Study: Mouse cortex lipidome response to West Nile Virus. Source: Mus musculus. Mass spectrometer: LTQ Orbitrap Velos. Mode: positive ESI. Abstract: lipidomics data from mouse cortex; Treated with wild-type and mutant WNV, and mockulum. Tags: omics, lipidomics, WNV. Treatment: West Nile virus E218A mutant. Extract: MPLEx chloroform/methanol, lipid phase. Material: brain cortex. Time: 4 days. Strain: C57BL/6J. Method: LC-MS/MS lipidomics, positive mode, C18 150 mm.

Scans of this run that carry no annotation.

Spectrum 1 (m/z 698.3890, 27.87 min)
strong (>30%): 642.329 508.327
medium (5-30%): 600.593 599.546 452.266 653.364 680.604
weak (<5%): 612.817 586.446 577.575 578.692 356.153 601.469 527.472 656.414 506.346 643.441 416.303 191.100 255.058

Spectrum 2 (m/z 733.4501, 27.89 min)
strong (>30%): 715.541 183.992 648.287 670.734 592.669 635.568 716.598 465.372 701.515 250.111
medium (5-30%): 672.582 673.237 593.950 573.565 675.598 692.484 702.378 448.027 521.391 195.123 589.579 536.685

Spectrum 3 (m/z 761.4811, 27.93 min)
strong (>30%): 191.143 184.073 151.075 207.137
medium (5-30%): 135.080 185.076
weak (<5%): 452.217 149.096 163.147 165.091 179.142 189.126 285.148

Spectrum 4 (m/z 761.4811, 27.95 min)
strong (>30%): 716.427 698.409
medium (5-30%): 660.314 548.233 207.061 410.202 184.033
weak (<5%): 604.427 642.481 743.533 219.115 715.462

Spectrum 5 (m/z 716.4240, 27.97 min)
strong (>30%): 410.132 207.033 548.309 660.286
medium (5-30%): 604.326 191.136 508.235 547.608 285.128 546.257
weak (<5%): 452.219 698.530 642.404 426.181 672.475 466.288 510.348 151.067 411.351 658.030 179.095

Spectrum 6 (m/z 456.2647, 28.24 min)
strong (>30%): 238.028
weak (<5%): 411.281

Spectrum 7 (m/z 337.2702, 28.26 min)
strong (>30%): 337.265 307.319
medium (5-30%): 281.219 319.250 249.173
weak (<5%): 225.112 320.295 263.222 291.330 306.318 295.208 244.803 191.163 241.077 302.273 233.173 221.163 247.219 155.080 180.183 137.129 277.025

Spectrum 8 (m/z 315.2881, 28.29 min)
strong (>30%): 297.328 269.135
medium (5-30%): 227.188 187.100 298.317 241.224 270.008 287.219 145.026 203.198 254.232 185.022 207.235 175.079 279.196
weak (<5%): 231.121 151.074 255.014 215.218 257.271 274.052 147.109

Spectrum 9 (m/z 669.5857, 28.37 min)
strong (>30%): 393.434 611.524 651.345 613.391 483.435 528.391 571.423 629.287 549.798 397.223 432.044 377.107
medium (5-30%): 626.665 468.268 652.212 497.186 469.406 278.970 453.238 298.366 315.158 625.060

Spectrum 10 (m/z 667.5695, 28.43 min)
strong (>30%): 649.492 609.560 623.861 540.140 400.064
medium (5-30%): 448.531 374.997 582.402 521.527 325.049 354.367 327.035 401.270 508.469 315.265 579.413 296.251 234.920 607.392 637.280 461.495 509.359

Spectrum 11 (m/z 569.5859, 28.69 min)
strong (>30%): 285.298 286.301 284.294
weak (<5%): 123.084 118.981 468.294 92.052 327.971 192.078 560.200 126.953 203.838 149.190

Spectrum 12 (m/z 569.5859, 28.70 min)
strong (>30%): 285.223 284.259 286.248

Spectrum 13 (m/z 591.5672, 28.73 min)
strong (>30%): 573.512 574.516
medium (5-30%): 307.235 308.336 582.544 306.260 556.471 465.452 390.652 284.294 531.385 535.403 533.388 422.308 507.430 506.157 529.597 493.473 341.335 489.338 433.419 538.582

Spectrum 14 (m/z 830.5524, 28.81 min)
strong (>30%): 812.599
medium (5-30%): 184.003 771.508 496.337 794.577 362.162
weak (<5%): 634.474 813.455 743.427 650.443 592.433

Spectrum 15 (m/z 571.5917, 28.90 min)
strong (>30%): 401.270 374.198
medium (5-30%): 128.953 285.297 287.305 428.201 286.301 446.844 204.056 307.238
weak (<5%): 561.075 250.293 155.171 90.923

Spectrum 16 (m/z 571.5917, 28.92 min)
strong (>30%): 553.381 554.506
medium (5-30%): 287.187 486.105 357.270 341.224 410.208 458.359 498.776 401.122 364.012 305.345 528.691 441.284 527.525 562.377 465.459 509.226 332.187 488.390 510.670 212.938

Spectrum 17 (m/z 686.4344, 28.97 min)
strong (>30%): 545.553 668.239 546.495
medium (5-30%): 496.539 669.422 623.655 628.714 439.328 626.671 644.646 614.001 631.513 402.190 516.330 536.599 657.607 584.288 650.522 581.110 592.503 423.343 458.930

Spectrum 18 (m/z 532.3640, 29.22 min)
strong (>30%): 375.171
medium (5-30%): 489.293 431.233 213.124 319.109 191.143 369.336 471.285
weak (<5%): 120.966 195.003 487.296 128.954 135.080

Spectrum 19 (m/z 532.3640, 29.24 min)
strong (>30%): 487.271
medium (5-30%): 431.162 471.297 489.382 514.436
weak (<5%): 515.440

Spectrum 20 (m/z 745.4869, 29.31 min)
strong (>30%): 700.339 644.355 555.320 191.032
medium (5-30%): 554.192 532.292 647.456 588.210 410.217 660.428 531.634 702.187 643.545 727.383
weak (<5%): 325.270 463.181 658.312 440.996 508.261 461.113 556.014 691.611

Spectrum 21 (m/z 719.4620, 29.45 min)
strong (>30%): 702.481
medium (5-30%): 701.633 646.369 621.619 533.238 438.299
weak (<5%): 645.408 632.602 703.370 663.326 462.972 500.378 661.428 191.174 617.519 675.426 410.839 192.196 578.532 567.960 471.941 647.690

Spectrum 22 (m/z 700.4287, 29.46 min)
strong (>30%): 700.426 482.262 264.094
medium (5-30%): 184.073 191.142 219.173 483.264
weak (<5%): 128.953 265.246 412.250 303.701 405.094 106.858 280.100 93.048 491.486 194.244 335.410 285.874 134.020 110.136

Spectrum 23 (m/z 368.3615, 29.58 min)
strong (>30%): 350.251 336.379 351.305 323.276
medium (5-30%): 333.305 308.323 322.218 187.013 338.412 327.148 332.392 309.132 95.096 283.337 224.102 310.235 340.257 270.228 98.087 326.272 284.096 256.252

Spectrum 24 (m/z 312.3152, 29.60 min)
strong (>30%): 295.265 277.266
medium (5-30%): 294.335
weak (<5%): 256.243 276.220 199.245 228.261

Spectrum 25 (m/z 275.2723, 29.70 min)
strong (>30%): 149.034 163.081 135.030 177.125 275.271 205.137 191.111 219.145
medium (5-30%): 179.142 122.997 193.198 109.125 233.248 95.088 165.153 107.134 247.242 151.131 137.067 83.079 93.002

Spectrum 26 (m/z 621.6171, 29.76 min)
strong (>30%): 311.261 310.276 312.326
medium (5-30%): 604.388 603.305 536.295 561.559 577.281 390.310 586.579 563.598
weak (<5%): 294.278 578.299 525.385 613.019 575.302 539.592 480.407 517.408 447.452 293.363 417.347

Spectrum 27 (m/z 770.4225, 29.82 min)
strong (>30%): 727.379
medium (5-30%): 548.317 629.408 223.035 647.353 753.411
weak (<5%): 205.960 341.258

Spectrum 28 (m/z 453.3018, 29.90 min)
strong (>30%): 436.275 370.202 303.086
medium (5-30%): 314.252 205.993 170.063 437.322 435.315 317.190 261.063 393.189 329.247
weak (<5%): 408.161 444.793 223.102 246.155 371.195 385.198 244.004 171.081 207.976 229.165

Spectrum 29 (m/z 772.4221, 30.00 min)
strong (>30%): 729.367
medium (5-30%): 631.377 548.306 649.423 224.975 755.378
weak (<5%): 674.532 341.344 730.055 207.991 550.418 754.453 549.416

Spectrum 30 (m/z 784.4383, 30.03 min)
strong (>30%): 741.441 562.387
medium (5-30%): 643.483 661.469 223.084 767.509
weak (<5%): 742.152 341.334 766.680 206.062

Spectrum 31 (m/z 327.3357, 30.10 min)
strong (>30%): 98.984
medium (5-30%): 233.036 174.992 128.953 229.101 215.069 109.101 251.047 266.986 171.079 164.919
weak (<5%): 105.033 95.085 234.032 92.974

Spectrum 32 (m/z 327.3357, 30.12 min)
strong (>30%): 251.033 252.048
medium (5-30%): 309.344 269.156 255.101 177.228 137.090 187.048 267.288 243.057 244.977 167.181 284.049 291.048 239.148 299.203 211.189 133.103 226.165
weak (<5%): 253.307 222.253

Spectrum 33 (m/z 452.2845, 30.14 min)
strong (>30%): 435.457 407.248 434.417
medium (5-30%): 392.294 314.347 334.355 324.289 411.209 206.100 395.296 370.377 394.202 391.283 420.306 193.069 374.275 367.790 418.395 303.213 416.401 177.180 306.763

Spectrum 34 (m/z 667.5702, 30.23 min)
strong (>30%): 649.501 610.207 593.237 445.365 202.133 581.609 609.417 386.960 172.118 343.227 583.332 637.327 370.348
medium (5-30%): 611.336 225.221 604.196 228.094 585.486 363.268 622.848 457.540 599.472

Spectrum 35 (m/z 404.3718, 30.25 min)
strong (>30%): 330.245 137.018
medium (5-30%): 329.242 404.375 387.265 321.218
weak (<5%): 128.953 138.022 369.313 206.073 207.076 140.107

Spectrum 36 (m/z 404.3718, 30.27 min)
strong (>30%): 330.200
medium (5-30%): 387.297 136.961 329.201 386.373 321.225
weak (<5%): 341.328 320.223 207.087 137.968 201.147

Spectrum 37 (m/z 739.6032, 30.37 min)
strong (>30%): 721.552 730.562 641.566 619.580 598.439 666.614 399.456 653.976
medium (5-30%): 681.407 683.326 381.402 607.292 184.025 567.441 455.453 219.105 673.574 554.295 597.710 696.583 520.337 493.396

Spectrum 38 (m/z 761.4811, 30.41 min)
strong (>30%): 184.073
medium (5-30%): 219.173 185.076
weak (<5%): 124.999

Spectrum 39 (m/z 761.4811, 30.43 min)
strong (>30%): 219.097
medium (5-30%): 744.455 688.392 687.536 183.999 743.663 632.116 203.036
weak (<5%): 576.464 403.278 575.782 742.758 520.084

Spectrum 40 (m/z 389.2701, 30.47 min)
strong (>30%): 373.219 307.123
medium (5-30%): 206.018 306.160 206.995 389.275 372.248 170.030 171.040
weak (<5%): 251.278 185.191

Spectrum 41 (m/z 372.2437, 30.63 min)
strong (>30%): 372.246
medium (5-30%): 356.072 327.225 354.262 355.376 260.174 311.334 330.011 259.072 283.267
weak (<5%): 328.927 287.025 242.189 309.274 312.240 147.020 163.077 326.249 337.347 133.918 194.955 232.122

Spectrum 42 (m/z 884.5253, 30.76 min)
strong (>30%): 184.073 797.504
medium (5-30%): 341.304 513.232 465.235 167.979
weak (<5%): 124.937 95.086 421.195 623.110 129.069 600.234 208.055 111.043 605.851 288.202 125.000 128.952 221.111 100.965 822.633 686.055

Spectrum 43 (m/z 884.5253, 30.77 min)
strong (>30%): 866.561 797.509 699.576
medium (5-30%): 624.560 681.571 865.872 848.674 825.629 552.522 650.431 341.312 867.479 841.463 852.713 600.951 798.812
weak (<5%): 698.782 526.352 717.839 840.475 824.551 508.378

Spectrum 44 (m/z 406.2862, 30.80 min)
strong (>30%): 389.252 388.243 323.214 322.251
medium (5-30%): 208.002 208.962 170.053 171.034
weak (<5%): 321.275 282.271 264.301 200.216 207.219 206.039

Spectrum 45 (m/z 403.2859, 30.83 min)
strong (>30%): 386.252 320.191 403.287
medium (5-30%): 206.008 384.336 366.318 170.036 385.458
weak (<5%): 200.209 264.239 198.170 367.321

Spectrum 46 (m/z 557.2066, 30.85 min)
strong (>30%): 540.235
medium (5-30%): 539.630 183.104 339.952 493.464 538.543
weak (<5%): 494.486 511.344 497.163 522.504 499.055 512.273

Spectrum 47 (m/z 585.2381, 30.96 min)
strong (>30%): 576.704 521.506 567.454 522.462 539.463
medium (5-30%): 568.463 540.469 566.494 523.234 355.160 374.450 511.578 341.280 405.686 413.284 446.832 525.286 438.249 369.963 395.201 527.204 449.432

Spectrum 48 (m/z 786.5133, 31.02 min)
strong (>30%): 786.505 743.452 645.543
medium (5-30%): 768.660 562.468 477.430 601.628 208.029 769.591 689.120 728.762 184.077 727.867 563.332 726.774 185.998 596.110
weak (<5%): 647.553 627.462 571.638 225.158 317.385

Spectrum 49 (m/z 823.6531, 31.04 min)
strong (>30%): 805.530 184.009 682.634 780.466
medium (5-30%): 423.234 703.387 700.536 736.475 806.607 436.465 699.712 779.196 638.602 787.759 667.462 184.922 749.534 602.503 519.367 482.511 707.526 537.955

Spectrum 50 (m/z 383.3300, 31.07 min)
strong (>30%): 365.255
medium (5-30%): 189.029 247.886 247.281 365.935 297.981 235.264 123.093 201.163 325.375 276.332 295.199 81.033 323.293 355.281 225.154 199.215 163.130 299.358 185.044 338.247 238.251

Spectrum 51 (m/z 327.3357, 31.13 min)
strong (>30%): 250.958
medium (5-30%): 281.290 309.215 285.162 174.981 255.130 291.221 133.080
weak (<5%): 177.212 267.177 252.123 295.150 253.291 211.107 245.149 179.133 282.189 197.173 269.004 164.111 243.093 227.033

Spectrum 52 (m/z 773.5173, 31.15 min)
strong (>30%): 730.402 756.557
medium (5-30%): 632.472 773.525 549.327 729.318 225.024 650.431 675.613 755.836 548.360
weak (<5%): 341.166 226.072 757.379 550.362 208.045 219.161 342.308

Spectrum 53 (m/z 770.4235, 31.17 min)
strong (>30%): 727.383
medium (5-30%): 548.383 629.451 223.029 647.431 753.470
weak (<5%): 206.103 341.265 728.067

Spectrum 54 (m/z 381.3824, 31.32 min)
strong (>30%): 363.317 309.336 353.301 325.309
medium (5-30%): 291.314 337.375 321.254 273.272 335.321 364.186 221.237 311.259 339.332 151.157 367.069
weak (<5%): 253.270 287.203 235.207 323.165 265.061 269.186 211.190

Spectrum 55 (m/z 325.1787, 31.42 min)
strong (>30%): 307.208 308.279 289.287 290.339
medium (5-30%): 269.303 213.221 254.280 226.265 265.167 279.236 268.322 240.190
weak (<5%): 184.190 271.235 283.298 281.135 195.155 191.117 193.182 143.109 253.208 233.143

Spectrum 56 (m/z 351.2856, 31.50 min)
strong (>30%): 333.321 334.354
medium (5-30%): 293.243 295.343 221.153 288.263 211.198 301.116 97.076 232.074 254.991 213.139 167.208 307.141
weak (<5%): 309.081 203.248 277.323 122.159 319.317 271.017 324.221 129.038

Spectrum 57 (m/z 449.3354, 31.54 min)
strong (>30%): 431.299 235.080
medium (5-30%): 109.101 128.953 431.396 350.239 432.287 260.051 180.036 232.136 353.029 430.431 339.965 384.762 370.796 238.097

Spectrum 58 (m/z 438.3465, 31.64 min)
strong (>30%): 393.224
medium (5-30%): 392.244 420.326
weak (<5%): 421.335 324.911 352.964 327.021

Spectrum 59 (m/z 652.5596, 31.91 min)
strong (>30%): 342.332 384.274 369.287 504.451
medium (5-30%): 340.279 341.337 592.690 307.336 329.152 422.307 284.947 219.257 455.546 283.088 367.226 251.919 201.212 527.187 257.176 409.500 597.282 165.164

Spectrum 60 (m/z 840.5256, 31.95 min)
strong (>30%): 822.536
medium (5-30%): 699.540 740.526 781.529 804.511 797.546 655.602 681.646 779.535 341.394 753.585 663.545
weak (<5%): 742.638 761.529 796.800 207.935 184.024 717.621 823.480 782.586 633.662 786.550

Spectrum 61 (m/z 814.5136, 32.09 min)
strong (>30%): 727.375 796.514
medium (5-30%): 673.538 755.476 771.528 647.458 797.552 629.601 716.573 548.306 778.391 341.289 655.401
weak (<5%): 674.479 474.189 592.347 223.091 753.452 465.242 735.585 530.310 782.274

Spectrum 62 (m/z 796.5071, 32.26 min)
strong (>30%): 778.587 737.425 655.605 753.549
medium (5-30%): 673.302 433.270 184.069 613.699 529.233 531.284 779.707 530.499 698.534 454.008 574.635 364.270 493.220 716.598 750.978
weak (<5%): 735.670 602.229 662.459

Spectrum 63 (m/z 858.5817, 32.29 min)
strong (>30%): 840.580 858.588 673.540 771.454
medium (5-30%): 822.570 718.568 183.997 651.534 760.596 506.272 702.547 799.457 207.962 700.461 574.252 815.612
weak (<5%): 720.432 717.637 508.210 524.461 691.620 826.552
